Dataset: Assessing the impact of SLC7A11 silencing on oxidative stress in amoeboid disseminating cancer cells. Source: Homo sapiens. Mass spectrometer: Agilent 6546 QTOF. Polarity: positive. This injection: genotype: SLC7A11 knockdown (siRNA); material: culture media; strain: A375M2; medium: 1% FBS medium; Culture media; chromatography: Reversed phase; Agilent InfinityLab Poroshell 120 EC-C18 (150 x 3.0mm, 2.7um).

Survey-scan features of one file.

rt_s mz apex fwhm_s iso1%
200 745.303 1.9e4 7 32
200 137.070 1.2e4 7 11
200 570.220 9.6e3 8 27
200 102.090 9.4e3 7 -
200 767.285 9.2e3 7 39
200 103.038 7.8e3 6 -
201 203.014 8.3e3 5 -
203 130.049 1.8e4 6 -
203 136.047 1.8e4 8 8
203 298.099 1.3e4 5 -
203 342.062 1.0e4 5 -
204 430.096 4.4e4 6 19
204 474.060 3.2e4 6 13
204 496.042 2.0e4 6 19
204 518.023 1.9e4 6 15
204 301.054 1.4e4 6 -
204 528.157 8.7e3 6 41
204 352.061 6.4e3 7 -
205 527.155 4.1e4 6 23
205 154.058 1.0e4 6 -
205 585.114 6.8e3 6 20
206 160.034 6.9e3 5 -
207 158.128 4.8e4 5 7
207 116.070 4.5e4 6 6
208 256.819 9.9e3 5 -
208 164.929 7.1e3 13 -
208 164.028 6.6e3 14 -
208 170.062 6.4e3 4 -
209 123.054 2.9e4 4 -
209 148.132 2.1e4 4 -
209 689.207 1.4e4 5 -
209 114.090 9.1e3 3 -
209 175.118 8.8e3 9 -
209 219.025 7.8e3 22 -
209 188.073 6.2e3 4 -
210 291.067 4.4e4 4 9
210 294.141 4.1e4 3 -
210 512.103 3.3e4 3 -
210 171.075 2.6e4 4 -
210 170.116 2.4e4 4 -
210 158.117 2.2e4 4 -
210 156.076 1.6e4 4 -
210 101.016 1.4e4 4 -
210 185.037 1.2e4 4 -
210 125.070 1.1e4 4 -
210 189.072 1.1e4 3 -
211 199.106 3.7e4 4 -
211 412.086 3.6e4 7 12
211 344.103 3.4e4 3 10
211 366.085 3.2e4 3 -
211 167.092 3.0e4 4 -
211 472.111 2.6e4 3 9
211 112.050 2.1e4 4 -
211 165.025 1.7e4 7 -
211 206.051 1.5e4 3 -
211 281.123 1.3e4 7 -
211 229.117 1.2e4 4 -
211 224.062 1.0e4 4 -
211 112.075 1.0e4 4 -
211 1281.277 9.5e3 3 -
211 150.078 9.4e3 3 -
211 568.179 7.8e3 4 -
211 440.139 7.1e3 3 -
211 118.031 6.4e3 4 -
211 136.075 6.3e3 9 -
211 308.083 6.2e3 4 -
212 182.051 4.9e4 6 -
212 130.049 4.3e4 7 5
212 226.154 3.9e4 9 -
212 361.079 3.9e4 6 -
212 180.035 3.7e4 7 5
212 311.093 2.4e4 7 -
212 231.042 2.1e4 6 12
212 181.096 1.8e4 9 -
212 238.023 1.6e4 6 -
212 541.129 1.6e4 8 -
212 102.054 1.4e4 8 -
212 155.081 1.3e4 7 -
212 679.188 1.2e4 9 -
212 134.048 1.1e4 7 -
212 142.031 1.1e4 7 -
212 248.061 9.4e3 7 -
212 318.078 7.6e3 7 -
212 235.118 7.3e3 8 -
212 294.067 6.6e3 5 -
212 273.174 6.4e3 11 -
213 204.122 1.3e4 7 -
213 1546.396 9.6e3 5 101
214 1237.819 1.7e4 6 241
214 1236.318 7.4e3 7 -
215 255.132 3.3e4 10 16
215 314.206 2.5e4 6 19
215 229.153 1.3e4 7 -
215 1248.309 1.1e4 7 115
215 211.133 8.5e3 8 -
215 199.070 8.2e3 10 -
215 781.215 7.3e3 8 -
215 153.065 6.5e3 13 -
216 1259.300 4.7e4 4 59
216 170.080 2.0e4 10 -
216 559.139 1.3e4 8 23
216 262.127 1.2e4 8 -
216 204.133 9.3e3 8 -
216 623.159 9.0e3 10 19
216 1259.796 8.0e3 4 80
216 137.046 7.2e3 9 -
216 267.144 7.1e3 6 -
216 122.059 7.0e3 7 -
216 890.314 6.7e3 7 -
216 616.158 6.5e3 10 58
216 210.140 6.2e3 11 -
217 106.064 3.8e4 6 -
217 100.021 3.4e4 8 -
217 1281.283 2.2e4 4 50
217 123.067 1.5e4 7 -
217 1303.265 1.3e4 6 47
217 107.072 8.9e3 6 -
217 1270.290 6.7e3 4 85
218 146.026 3.2e4 7 8
218 640.143 2.8e4 11 -
218 192.031 1.6e4 7 -
218 701.169 8.2e3 9 33
219 214.013 2.5e4 6 -
219 235.995 2.2e4 6 8
219 118.085 2.0e4 19 -
219 623.135 1.3e4 10 19
219 239.104 9.3e3 11 -
219 920.095 9.2e3 6 34
219 898.113 9.2e3 6 39
219 269.079 6.7e3 5 -
220 130.097 3.9e4 8 11
220 257.977 2.8e4 6 -
220 283.138 1.8e4 9 -
220 258.143 1.1e4 9 -
220 158.018 1.0e4 6 -
220 175.118 9.1e3 19 -
220 256.175 9.0e3 9 -
220 241.153 8.5e3 19 -
220 192.005 7.5e3 6 -
221 274.090 7.3e3 9 -
221 322.147 6.8e3 18 -
221 682.099 6.7e3 10 -
222 707.090 3.8e4 11 24
222 156.032 1.8e4 11 -
222 314.083 1.6e4 9 18
222 316.122 1.5e4 20 -
222 237.133 1.2e4 10 22
222 158.091 1.0e4 8 -
222 1281.285 6.9e3 4 -
223 679.093 2.9e4 25 25
223 273.110 2.5e4 9 14
223 701.075 2.2e4 23 -
223 662.124 9.0e3 12 -
223 257.133 7.9e3 9 -
223 279.114 6.4e3 8 -
224 295.092 1.4e4 8 16
224 723.057 1.3e4 20 26
224 176.038 1.2e4 9 -
225 162.049 3.4e4 8 8
225 729.072 1.6e4 10 25
225 270.024 7.2e3 9 -
225 132.986 6.2e3 8 -
227 216.053 6.6e3 11 -
231 122.070 3.4e4 20 -
232 158.995 7.9e3 12 -
233 104.106 2.5e4 19 -
233 412.086 1.4e4 20 18
234 182.051 1.6e4 21 -
234 231.042 1.1e4 19 14
234 333.009 9.5e3 21 -
234 238.023 9.0e3 20 -
234 329.058 7.2e3 13 -
234 142.031 6.5e3 12 -
235 180.035 1.9e4 19 -
235 218.938 1.0e4 17 -
235 134.048 6.4e3 21 -
236 361.080 2.0e4 20 13
237 311.093 1.5e4 20 14
237 144.047 1.4e4 20 -
237 158.961 6.5e3 20 -
241 100.021 3.3e4 8 9
241 146.026 2.1e4 8 10
244 110.975 9.1e3 14 -
245 199.107 2.7e4 6 10
245 316.123 1.6e4 9 19
245 100.990 1.1e4 5 -
245 111.007 8.8e3 7 -
245 310.107 8.1e3 4 -
245 167.091 7.1e3 5 -
245 230.980 6.9e3 6 -
246 490.121 3.5e4 6 17
246 235.118 3.3e4 6 13
246 618.162 3.0e4 6 -
246 286.174 2.6e4 7 17
246 118.086 2.3e4 6 -
246 1237.319 2.1e4 5 55
246 569.181 2.1e4 4 24
246 1259.300 2.1e4 5 49
246 601.153 1.7e4 6 30
246 362.194 1.7e4 4 -
246 541.127 1.2e4 7 21
246 1281.280 1.1e4 5 -
246 352.159 9.6e3 5 -
246 849.134 8.6e3 5 -
246 871.117 8.4e3 8 38
246 158.117 7.7e3 5 -
247 181.096 4.2e4 6 17
247 134.067 4.0e4 7 -
247 890.315 3.3e4 4 34
247 215.015 3.1e4 6 11
247 204.122 2.3e4 5 -
247 508.148 1.3e4 5 -
247 502.132 1.3e4 6 -
247 254.148 1.2e4 5 -
247 543.311 1.1e4 4 -
247 912.295 9.3e3 4 -
247 112.075 8.6e3 6 -
247 934.277 8.2e3 4 50
247 227.137 8.1e3 5 -
247 147.112 8.0e3 6 -
247 102.091 7.5e3 6 -
247 781.218 6.8e3 6 -
248 150.056 4.0e4 6 13
248 229.153 3.1e4 6 -
248 105.044 2.7e4 6 -
248 137.046 2.5e4 5 -
248 423.005 2.4e4 6 -
248 122.059 2.2e4 5 -
248 108.044 1.3e4 6 -
248 380.030 8.5e3 5 -
248 202.179 7.5e3 4 -
248 552.049 7.0e3 5 -
248 101.016 6.2e3 4 -
249 236.997 3.9e4 8 9
249 107.072 2.7e4 5 -
249 153.081 1.4e4 5 -
249 245.148 1.4e4 8 -
249 444.987 1.3e4 6 -
249 451.004 1.1e4 6 -
249 105.000 1.0e4 5 -
249 109.051 1.0e4 6 -
249 344.044 9.9e3 5 -
249 158.128 9.8e3 8 -
249 658.995 6.4e3 4 -
250 489.064 3.9e4 5 18
250 204.133 2.6e4 8 11
250 360.022 2.5e4 5 -
250 199.070 1.8e4 10 -
250 269.043 1.8e4 4 -
250 112.086 1.6e4 6 -
250 143.081 1.4e4 10 -
250 446.087 1.2e4 5 -
250 511.046 1.0e4 4 -
250 281.060 9.9e3 4 -
250 536.153 9.8e3 4 -
250 473.086 9.5e3 5 50
250 153.101 9.2e3 8 -
250 258.979 9.2e3 7 -
250 382.004 8.8e3 5 -
250 530.137 8.2e3 5 -
250 304.184 7.1e3 9 -
250 317.046 6.7e3 5 -
250 273.050 6.3e3 7 -
250 223.106 6.2e3 7 -
251 411.030 4.9e4 5 -
251 140.001 4.9e4 5 -
251 410.102 4.5e4 5 -
251 175.118 4.4e4 7 8
251 121.991 4.2e4 6 -
251 174.110 3.0e4 7 -
251 116.070 2.9e4 6 -
251 599.322 2.9e4 5 33
251 213.122 2.7e4 6 -
251 142.085 2.7e4 6 11
251 555.121 2.6e4 5 -
251 224.102 2.2e4 6 -
251 448.061 2.2e4 4 -
251 254.159 2.0e4 6 -
251 167.080 1.9e4 6 -
251 114.102 1.8e4 6 -
251 251.032 1.5e4 5 -
251 621.303 1.5e4 5 -
251 282.154 1.5e4 6 -
251 169.132 1.3e4 7 -
251 506.105 1.2e4 7 -
251 240.133 1.2e4 6 -
251 110.059 1.2e4 7 -
251 251.068 1.2e4 5 -
251 239.149 1.1e4 9 -
251 327.065 9.9e3 4 -
251 300.435 9.7e3 5 -
251 412.101 9.6e3 6 -
251 189.050 9.2e3 5 -
251 256.186 8.2e3 6 -
251 459.011 7.7e3 4 -
251 300.454 7.2e3 4 36
251 528.088 7.0e3 5 -
251 558.135 6.9e3 5 -
251 235.055 6.9e3 4 -
251 295.031 6.4e3 6 -
252 319.019 3.1e4 5 13
252 497.116 2.3e4 4 -
252 484.124 1.6e4 6 19
252 352.096 1.6e4 6 31
252 325.036 1.6e4 4 -
252 467.153 1.3e4 4 -
252 541.079 1.3e4 4 -
252 304.136 1.1e4 6 -
252 431.059 1.1e4 6 -
252 124.023 9.0e3 6 -
252 204.089 8.9e3 6 -
252 188.002 8.6e3 6 -
252 395.052 7.9e3 5 -
252 214.001 7.6e3 7 -
252 371.079 7.5e3 4 -
252 338.118 6.9e3 6 -
252 417.243 6.7e3 5 -
252 305.120 6.3e3 5 -
253 390.056 3.3e4 6 21
253 281.988 2.8e4 6 8
253 127.050 1.4e4 8 -
253 538.190 1.4e4 5 31
253 173.091 1.2e4 8 -
253 396.073 1.2e4 5 26
253 258.027 9.0e3 6 -
253 374.078 9.0e3 6 -
253 482.066 8.2e3 5 -
254 223.068 3.8e4 6 10
254 468.129 2.3e4 7 25
254 100.039 2.1e4 8 -
254 423.134 1.7e4 5 30
254 127.086 1.6e4 7 -
254 442.114 1.2e4 5 -
254 248.053 1.2e4 8 -
254 401.007 1.2e4 8 -
254 612.117 1.1e4 5 32
254 506.076 7.4e3 7 -
254 112.050 6.7e3 8 -
254 677.136 6.6e3 4 -
255 461.093 3.3e4 6 24
255 110.974 2.8e4 10 -
255 467.110 1.5e4 6 -
255 227.033 9.9e3 7 -
255 445.115 8.1e3 6 -
255 239.043 7.2e3 8 -
255 344.057 6.7e3 8 -
255 242.036 6.3e3 7 -
256 375.006 9.5e3 9 -
256 419.095 6.7e3 6 -
257 353.025 1.8e4 8 -
258 267.144 3.1e4 15 19
258 152.946 8.3e3 19 -
259 138.065 2.4e4 11 10
259 111.054 9.6e3 11 -
260 333.008 9.4e3 15 -
260 332.191 8.4e3 19 -
261 135.002 8.9e3 11 -
261 158.962 8.8e3 15 -
262 122.070 2.5e4 36 -
262 104.106 1.8e4 31 -
262 126.127 7.8e3 31 -
264 144.047 8.8e3 21 -
265 246.933 6.8e3 24 -
266 203.051 2.2e4 29 -
268 383.035 1.1e4 29 20
270 128.070 3.1e4 27 -
270 167.080 1.2e4 27 -
271 143.080 2.3e4 30 11
272 472.097 1.5e4 23 -
272 108.052 1.0e4 23 -
272 626.136 7.6e3 25 28
273 118.040 6.8e3 23 -
273 115.086 6.4e3 28 -
274 166.057 3.3e4 23 -
274 499.131 1.6e4 16 -
274 138.081 1.0e4 22 -
274 521.113 8.8e3 20 30
274 478.114 7.9e3 23 -
274 139.085 6.2e3 22 -
275 401.099 4.4e4 21 22
275 213.085 1.4e4 25 -
275 220.036 1.1e4 27 -
275 675.152 8.3e3 21 42
275 604.152 7.2e3 24 -
275 382.001 7.1e3 27 -
275 125.048 7.1e3 25 -
276 231.096 4.8e4 22 11
276 117.056 3.2e4 26 -
276 185.100 3.0e4 28 -
276 108.080 2.4e4 24 -
276 620.116 6.5e3 12 -
277 420.105 2.6e4 20 27
277 582.172 1.9e4 19 -
277 631.188 1.6e4 17 35
277 434.138 8.3e3 19 37
277 669.134 7.9e3 14 43
277 563.073 6.5e3 21 34
277 718.149 6.3e3 16 38
278 450.116 3.2e4 16 21
278 137.086 1.4e4 26 -
